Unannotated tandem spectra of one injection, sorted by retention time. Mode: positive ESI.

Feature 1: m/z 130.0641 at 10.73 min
**top [over 50%]** 84.092 102.121
**high [20 to 50%]** 87.051 112.139
**mid [5 to 20%]** 86.047 113.009
**low [up to 5%]** 103.109 108.121 91.038 95.104

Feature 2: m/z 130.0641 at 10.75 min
**top [over 50%]** 84.063
**high [20 to 50%]** 87.029
**mid [5 to 20%]** 112.131 85.997 101.134 99.107 103.102
**low [up to 5%]** 116.135

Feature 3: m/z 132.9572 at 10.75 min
**top [over 50%]** 105.131 89.003 101.040
**mid [5 to 20%]** 87.073 88.062
**low [up to 5%]** 90.081 119.132 115.064 106.033

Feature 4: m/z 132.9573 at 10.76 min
**top [over 50%]** 105.093 88.991 101.059
**low [up to 5%]** 88.097 106.116 115.119

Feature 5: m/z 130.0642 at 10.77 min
**top [over 50%]** 84.099 102.138
**high [20 to 50%]** 87.088
**mid [5 to 20%]** 112.133 85.110 99.094
**low [up to 5%]** 72.067

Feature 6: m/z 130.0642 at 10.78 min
**top [over 50%]** 84.100
**high [20 to 50%]** 87.050 112.140
**mid [5 to 20%]** 98.130 86.092 113.139
**low [up to 5%]** 91.075 70.087 100.002

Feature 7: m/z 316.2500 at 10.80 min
**top [over 50%]** 257.288
**mid [5 to 20%]** 155.180 256.282
**low [up to 5%]** 255.269 298.298 271.148

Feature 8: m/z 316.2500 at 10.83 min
**top [over 50%]** 257.247
**mid [5 to 20%]** 155.150 256.271 298.261
**low [up to 5%]** 255.222 271.101 144.144

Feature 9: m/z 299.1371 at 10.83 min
**top [over 50%]** 271.260
**high [20 to 50%]** 284.207 240.211
**mid [5 to 20%]** 239.203 257.225 255.225 254.211 282.207 226.181 272.246 281.249 238.193 225.155 256.250

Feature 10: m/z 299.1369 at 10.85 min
**top [over 50%]** 271.204
**high [20 to 50%]** 284.183 240.180
**mid [5 to 20%]** 255.222 257.187 239.157 254.206 282.182 226.160 272.200 281.213 225.134 238.141 212.160

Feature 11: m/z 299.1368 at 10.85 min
**top [over 50%]** 271.226
**high [20 to 50%]** 284.189 240.200
**mid [5 to 20%]** 255.217 239.183 257.189 254.229 282.223 226.158 272.210 281.247 212.169 256.198 225.176

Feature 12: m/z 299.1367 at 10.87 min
**top [over 50%]** 271.234
**high [20 to 50%]** 284.189 240.190
**mid [5 to 20%]** 239.168 257.193 282.203 255.230 254.186 272.227 226.145 281.214 256.194 212.129 198.098

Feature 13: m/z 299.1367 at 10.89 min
**top [over 50%]** 271.237
**high [20 to 50%]** 284.220 240.193
**mid [5 to 20%]** 257.209 239.208 255.199 282.192 254.208 272.216 226.155 281.198 256.175 238.163 212.135

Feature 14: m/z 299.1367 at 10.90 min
**top [over 50%]** 271.173
**high [20 to 50%]** 284.155 240.165
**mid [5 to 20%]** 257.167 255.173 239.165 254.176 282.182 272.191 226.130 281.186 212.121 238.121 225.082

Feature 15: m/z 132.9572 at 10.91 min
**top [over 50%]** 105.125 89.058 101.040
**mid [5 to 20%]** 87.051
**low [up to 5%]** 88.014 90.102

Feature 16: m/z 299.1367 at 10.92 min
**top [over 50%]** 271.239
**high [20 to 50%]** 284.208 240.196
**mid [5 to 20%]** 239.198 255.222 254.208 257.214 282.201 272.246 281.266 226.167 212.134 225.159 256.235

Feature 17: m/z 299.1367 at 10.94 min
**top [over 50%]** 271.187
**high [20 to 50%]** 284.158 240.149
**mid [5 to 20%]** 239.181 255.177 254.176 257.187 282.198 226.141 281.249 272.197 212.124 238.177 256.191

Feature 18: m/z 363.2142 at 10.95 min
**top [over 50%]** 327.289 345.279 309.294
**high [20 to 50%]** 267.271
**mid [5 to 20%]** 297.274 281.278 291.295 269.273 121.109 249.241 241.209 279.284 251.230 315.271

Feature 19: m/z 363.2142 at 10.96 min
**top [over 50%]** 327.271 345.273 309.263
**high [20 to 50%]** 267.245 297.271
**mid [5 to 20%]** 291.224 281.238 269.260 121.075 251.209 249.168 315.349 279.189 241.275

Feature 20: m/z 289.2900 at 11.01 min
**top [over 50%]** 106.112
**high [20 to 50%]** 88.136
**mid [5 to 20%]** 270.360 107.101 271.365
**low [up to 5%]** 89.182 102.215

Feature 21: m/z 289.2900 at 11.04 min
**top [over 50%]** 106.139
**mid [5 to 20%]** 107.110 102.131
**low [up to 5%]** 89.121

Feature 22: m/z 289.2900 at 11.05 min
**top [over 50%]** 257.244
**high [20 to 50%]** 243.167
**mid [5 to 20%]** 256.237 120.103 200.811 215.247 189.131 259.240 231.276 84.106 175.172 193.246 206.206 115.112

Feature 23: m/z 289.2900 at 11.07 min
**top [over 50%]** 106.137
**high [20 to 50%]** 88.115
**mid [5 to 20%]** 102.109 107.118
**low [up to 5%]** 89.115 226.286

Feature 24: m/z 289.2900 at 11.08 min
**top [over 50%]** 270.313 106.128
**high [20 to 50%]** 271.324 88.116
**mid [5 to 20%]** 102.123 244.297 107.112
**low [up to 5%]** 89.112

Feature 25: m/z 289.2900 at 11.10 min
**top [over 50%]** 106.132
**high [20 to 50%]** 88.115
**mid [5 to 20%]** 107.117 89.069

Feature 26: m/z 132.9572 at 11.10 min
**top [over 50%]** 105.072 88.981 101.002
**mid [5 to 20%]** 87.113 93.033
**low [up to 5%]** 88.005 89.996 103.143

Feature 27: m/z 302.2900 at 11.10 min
**top [over 50%]** 285.291 201.187
**high [20 to 50%]** 132.144 202.180
**mid [5 to 20%]** 183.192 104.134 246.296 173.169 131.164 158.185
**low [up to 5%]** 155.171 150.154 220.212 176.196

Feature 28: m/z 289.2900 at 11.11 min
**top [over 50%]** 88.101 271.333 102.127
**mid [5 to 20%]** 107.098 226.279

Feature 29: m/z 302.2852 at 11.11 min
**top [over 50%]** 201.161 285.261 132.133
**high [20 to 50%]** 202.168 104.106 183.168
**mid [5 to 20%]** 246.289 131.106 173.146 158.147 228.225 103.116 176.179 155.153

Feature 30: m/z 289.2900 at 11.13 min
**top [over 50%]** 106.136
**mid [5 to 20%]** 107.133
**low [up to 5%]** 103.091

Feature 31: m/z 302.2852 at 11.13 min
**top [over 50%]** 201.147 132.078 285.260
**high [20 to 50%]** 202.142 104.103 183.141
**mid [5 to 20%]** 246.285 131.122 158.177 173.136 103.091 228.219 150.091 155.119

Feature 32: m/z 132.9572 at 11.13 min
**top [over 50%]** 105.090 89.009 101.037
**mid [5 to 20%]** 87.099 91.115
**low [up to 5%]** 88.113 89.904 115.156

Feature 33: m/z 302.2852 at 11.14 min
**top [over 50%]** 201.172 132.124 285.303
**high [20 to 50%]** 202.183 104.142 183.180
**mid [5 to 20%]** 131.155 246.307 173.197 228.287 176.199 150.080
**low [up to 5%]** 220.225 155.172

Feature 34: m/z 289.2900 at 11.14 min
**top [over 50%]** 88.119
**high [20 to 50%]** 107.144
**low [up to 5%]** 226.289 272.051

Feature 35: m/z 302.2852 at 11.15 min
**top [over 50%]** 201.145 132.095 285.244
**high [20 to 50%]** 202.118 104.080 183.119 131.110
**mid [5 to 20%]** 246.284 173.105 158.131 103.071 228.238 284.311 176.150

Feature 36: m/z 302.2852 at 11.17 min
**top [over 50%]** 201.164 132.088 285.233
**high [20 to 50%]** 202.153 104.086
**mid [5 to 20%]** 183.155 131.109 246.288 173.145 158.189 103.085 176.168 284.297 228.221

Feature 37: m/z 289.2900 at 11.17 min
**top [over 50%]** 107.148
**low [up to 5%]** 286.279 261.299 257.092 274.287 159.187 232.289

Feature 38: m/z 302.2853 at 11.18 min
**top [over 50%]** 201.163 132.134 285.295
**high [20 to 50%]** 202.161 104.112 131.139
**mid [5 to 20%]** 183.154 246.288 173.151 158.155 103.094 228.267 176.163 150.132

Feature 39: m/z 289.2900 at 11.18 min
**top [over 50%]** 107.127
**mid [5 to 20%]** 257.194 261.258
**low [up to 5%]** 189.174

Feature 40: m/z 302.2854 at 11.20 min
**top [over 50%]** 201.134 132.101
**high [20 to 50%]** 285.262 202.138 104.085 183.152 246.252
**mid [5 to 20%]** 131.078 173.107 158.169 228.197 103.103 176.151 150.178

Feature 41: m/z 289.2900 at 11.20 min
**top [over 50%]** 107.114
**high [20 to 50%]** 89.113 103.140
**mid [5 to 20%]** 257.190
**low [up to 5%]** 201.194 90.113 215.223 202.249 131.127 188.186 272.308 187.229

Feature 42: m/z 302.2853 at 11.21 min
**top [over 50%]** 201.149 132.088
**high [20 to 50%]** 202.144 285.231 104.066 183.158
**mid [5 to 20%]** 131.105 246.272 173.133 158.149 103.072 176.140 228.227 150.146

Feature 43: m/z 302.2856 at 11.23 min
**top [over 50%]** 201.146 132.112
**high [20 to 50%]** 202.139 285.279 104.113 183.156 131.118
**mid [5 to 20%]** 246.274 173.137 158.143 103.122 228.219 150.115 176.177

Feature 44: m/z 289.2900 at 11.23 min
**top [over 50%]** 88.122 271.311
**mid [5 to 20%]** 107.136

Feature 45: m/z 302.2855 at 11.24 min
**top [over 50%]** 201.208 132.116
**high [20 to 50%]** 202.184 285.278 104.131 183.180 131.138
**mid [5 to 20%]** 173.156 103.133 158.160 176.131 228.253 150.162 155.126

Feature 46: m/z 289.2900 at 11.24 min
**top [over 50%]** 106.125
**high [20 to 50%]** 271.307
**mid [5 to 20%]** 107.135
**low [up to 5%]** 226.263

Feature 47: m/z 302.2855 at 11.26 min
**top [over 50%]** 201.144 132.092
**high [20 to 50%]** 202.156 104.090 285.255 183.126 131.106
**mid [5 to 20%]** 246.302 173.139 158.116 103.109 228.263 176.136 150.081

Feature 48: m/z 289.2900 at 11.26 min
**top [over 50%]** 271.341
**mid [5 to 20%]** 107.113
**low [up to 5%]** 118.103 271.955 257.192 261.225

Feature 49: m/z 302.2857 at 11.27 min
**top [over 50%]** 201.140 132.097
**high [20 to 50%]** 202.131 285.227 104.066 131.126
**mid [5 to 20%]** 183.106 246.283 173.152 158.146 103.079 228.209 176.181 150.105

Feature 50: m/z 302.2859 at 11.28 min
**top [over 50%]** 201.175 132.124
**high [20 to 50%]** 202.185 104.118 285.269 183.174 131.135
**mid [5 to 20%]** 246.280 173.129 158.159 103.123 176.185 228.272 150.139

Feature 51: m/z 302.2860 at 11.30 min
**top [over 50%]** 201.142 132.099
**high [20 to 50%]** 202.103 104.092 285.244 131.126 183.132
**mid [5 to 20%]** 246.264 158.116 173.153 103.095 228.231 176.166 150.116

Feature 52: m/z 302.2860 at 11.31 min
**top [over 50%]** 201.139 132.105
**high [20 to 50%]** 202.161 104.113 183.159 131.115 285.256
**mid [5 to 20%]** 246.273 158.159 173.137 103.103 176.136 228.221 150.108

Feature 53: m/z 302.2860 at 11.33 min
**top [over 50%]** 201.160 132.076
**high [20 to 50%]** 202.169 104.088 131.127 183.169
**mid [5 to 20%]** 285.244 246.282 158.135 103.080 173.141 176.149 150.134 228.277

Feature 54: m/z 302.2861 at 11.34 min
**top [over 50%]** 132.115 201.155
**high [20 to 50%]** 202.152 104.138 131.118
**mid [5 to 20%]** 183.152 158.163 246.272 103.100 285.262 173.167 176.162 228.278 150.100

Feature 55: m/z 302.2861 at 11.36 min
**top [over 50%]** 132.091 201.139
**high [20 to 50%]** 202.141 104.071 131.114 183.127
**mid [5 to 20%]** 246.251 158.160 103.094 176.153 173.140 228.245 284.356 150.093

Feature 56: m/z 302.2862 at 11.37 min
**top [over 50%]** 132.140 201.198
**high [20 to 50%]** 202.188 104.126 131.164
**mid [5 to 20%]** 183.202 158.183 103.140 176.192 173.169 150.147 228.287 285.259
**low [up to 5%]** 155.162

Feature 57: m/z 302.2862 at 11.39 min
**top [over 50%]** 132.116 201.170
**high [20 to 50%]** 202.189 104.082 131.122
**mid [5 to 20%]** 284.343 183.154 158.145 246.260 176.156 103.084 173.153 150.083 228.241

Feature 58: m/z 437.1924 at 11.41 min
**top [over 50%]** 303.240
**mid [5 to 20%]** 407.294 419.259
**low [up to 5%]** 377.322 405.261 304.237 259.147 243.222 391.360

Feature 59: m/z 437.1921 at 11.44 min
**top [over 50%]** 303.193
**mid [5 to 20%]** 407.227 419.296 304.156 405.324
**low [up to 5%]** 377.273 243.095 391.278 259.285 409.265

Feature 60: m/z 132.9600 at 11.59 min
**top [over 50%]** 101.033 88.990
**high [20 to 50%]** 105.101
**mid [5 to 20%]** 87.069
**low [up to 5%]** 91.097 90.091

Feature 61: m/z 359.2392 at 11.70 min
**top [over 50%]** 299.118 341.329
**high [20 to 50%]** 327.312 313.187
**mid [5 to 20%]** 185.094 303.256 315.312 314.377 331.299 323.274 285.256 312.211 342.296
**low [up to 5%]** 209.121

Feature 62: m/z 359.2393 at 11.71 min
**top [over 50%]** 299.075 341.293
**high [20 to 50%]** 327.329 185.024 313.120
**mid [5 to 20%]** 315.254 303.305 331.158 329.195 167.078 243.121 342.285
**low [up to 5%]** 316.310 338.936

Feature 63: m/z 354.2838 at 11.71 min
**top [over 50%]** 103.102 175.110
**high [20 to 50%]** 337.331

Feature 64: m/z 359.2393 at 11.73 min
**top [over 50%]** 299.088 341.300
**high [20 to 50%]** 327.227 185.104 340.414
**mid [5 to 20%]** 315.265 313.263 303.289 284.809 342.720 317.162
**low [up to 5%]** 167.035 271.268 345.003

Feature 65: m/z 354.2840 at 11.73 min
**top [over 50%]** 103.135 175.104
**mid [5 to 20%]** 337.355

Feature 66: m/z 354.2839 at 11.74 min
**top [over 50%]** 103.095 175.103
**high [20 to 50%]** 337.311

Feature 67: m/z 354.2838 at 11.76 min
**top [over 50%]** 103.112 175.095
**mid [5 to 20%]** 337.335

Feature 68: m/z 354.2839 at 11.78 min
**top [over 50%]** 103.136 175.116
**high [20 to 50%]** 337.355

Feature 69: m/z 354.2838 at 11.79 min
**top [over 50%]** 103.127 175.114
**high [20 to 50%]** 337.346

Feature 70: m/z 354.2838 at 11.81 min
**top [over 50%]** 103.119 175.137
**high [20 to 50%]** 337.367

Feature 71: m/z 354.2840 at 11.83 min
**top [over 50%]** 175.126
**high [20 to 50%]** 337.346
**low [up to 5%]** 163.209

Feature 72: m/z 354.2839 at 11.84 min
**top [over 50%]** 103.089 175.093
**high [20 to 50%]** 337.302

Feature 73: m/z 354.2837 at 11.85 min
**top [over 50%]** 103.107 175.107
**mid [5 to 20%]** 337.311

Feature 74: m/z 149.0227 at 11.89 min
**top [over 50%]** 121.037 116.958
**mid [5 to 20%]** 119.035 107.116 93.110 131.144 122.069
**low [up to 5%]** 81.092 105.047 134.120 114.979 103.134

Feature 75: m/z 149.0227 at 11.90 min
**top [over 50%]** 116.983 121.107
**mid [5 to 20%]** 119.032 122.095 131.107
**low [up to 5%]** 118.012 128.946 135.125 83.089 132.159 85.058 106.099

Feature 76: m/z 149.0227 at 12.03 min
**top [over 50%]** 116.996 121.065
**high [20 to 50%]** 119.011
**mid [5 to 20%]** 131.150 122.108 85.093 105.116 135.052
**low [up to 5%]** 144.930 117.995

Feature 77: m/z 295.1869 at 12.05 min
**top [over 50%]** 232.901 277.295 183.041
**high [20 to 50%]** 263.192
**mid [5 to 20%]** 265.132 251.116 264.295 267.159 249.234 223.025 250.284 252.215 276.267
**low [up to 5%]** 199.060

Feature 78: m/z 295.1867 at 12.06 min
**top [over 50%]** 232.867 183.034 277.283
**high [20 to 50%]** 263.284
**mid [5 to 20%]** 265.117 251.030 249.241 264.321 250.284 238.252 223.004 245.309 254.158 221.258

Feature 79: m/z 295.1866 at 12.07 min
**top [over 50%]** 183.070 232.897 277.295
**high [20 to 50%]** 263.141
**mid [5 to 20%]** 265.245 251.121 249.254 280.339 222.916 233.880
**low [up to 5%]** 254.304 221.261 185.194 267.336

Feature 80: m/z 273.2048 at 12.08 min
**top [over 50%]** 161.073 143.061
**mid [5 to 20%]** 241.171
**low [up to 5%]** 111.082 255.264

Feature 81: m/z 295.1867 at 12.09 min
**top [over 50%]** 183.070 232.902
**high [20 to 50%]** 277.288
**mid [5 to 20%]** 265.082 280.239 267.245 249.154 278.314 251.111
**low [up to 5%]** 235.286 233.963 259.115 252.259 218.871

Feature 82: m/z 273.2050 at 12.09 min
**top [over 50%]** 161.097 143.074
**mid [5 to 20%]** 241.201
**low [up to 5%]** 129.164 111.151 228.156 255.233

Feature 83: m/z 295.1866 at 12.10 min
**top [over 50%]** 183.070 232.920
**high [20 to 50%]** 277.334
**mid [5 to 20%]** 265.128 263.255 264.259 251.088 259.255
**low [up to 5%]** 252.274 239.238 238.207 234.023 278.049 223.034

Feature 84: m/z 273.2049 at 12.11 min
**top [over 50%]** 161.100 143.096
**mid [5 to 20%]** 241.152 129.096
**low [up to 5%]** 111.114

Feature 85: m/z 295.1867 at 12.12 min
**top [over 50%]** 183.101 232.931 277.331
**mid [5 to 20%]** 263.284 264.205 265.274 233.937 251.231 267.272 223.125 252.889 279.335
**low [up to 5%]** 151.140 200.112

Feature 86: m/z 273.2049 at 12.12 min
**top [over 50%]** 161.041 143.071
**mid [5 to 20%]** 241.154 129.055
**low [up to 5%]** 111.144 228.216 230.213

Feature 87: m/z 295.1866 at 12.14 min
**top [over 50%]** 183.036 232.880
**high [20 to 50%]** 277.344
**mid [5 to 20%]** 263.237 265.214 267.253 251.165
**low [up to 5%]** 233.867 264.268 286.755 235.096 266.249 223.067 236.999

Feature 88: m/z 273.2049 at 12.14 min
**top [over 50%]** 161.076 143.093
**mid [5 to 20%]** 241.191 129.173
**low [up to 5%]** 111.104 230.140 228.227 229.195

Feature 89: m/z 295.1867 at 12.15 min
**top [over 50%]** 232.890 183.041
**high [20 to 50%]** 277.193
**mid [5 to 20%]** 263.243 265.072 250.228 251.062 259.294 267.296 264.184
**low [up to 5%]** 219.043 252.240 262.214 233.883

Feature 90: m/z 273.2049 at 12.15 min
**top [over 50%]** 161.061 143.088
**mid [5 to 20%]** 241.086 129.138
**low [up to 5%]** 111.049 228.214 230.250 229.178

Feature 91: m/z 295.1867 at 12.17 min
**top [over 50%]** 232.929 183.081
**high [20 to 50%]** 277.318 263.262
**mid [5 to 20%]** 265.246 251.142 233.942 252.296
**low [up to 5%]** 225.146 279.252 249.316 286.723 281.069 219.091

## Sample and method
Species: Homo sapiens
Acquired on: LTQ Orbitrap Velos (Thermo Scientific)
Study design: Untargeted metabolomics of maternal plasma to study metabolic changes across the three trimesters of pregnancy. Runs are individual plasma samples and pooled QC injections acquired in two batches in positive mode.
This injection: material: maternal plasma
Dataset: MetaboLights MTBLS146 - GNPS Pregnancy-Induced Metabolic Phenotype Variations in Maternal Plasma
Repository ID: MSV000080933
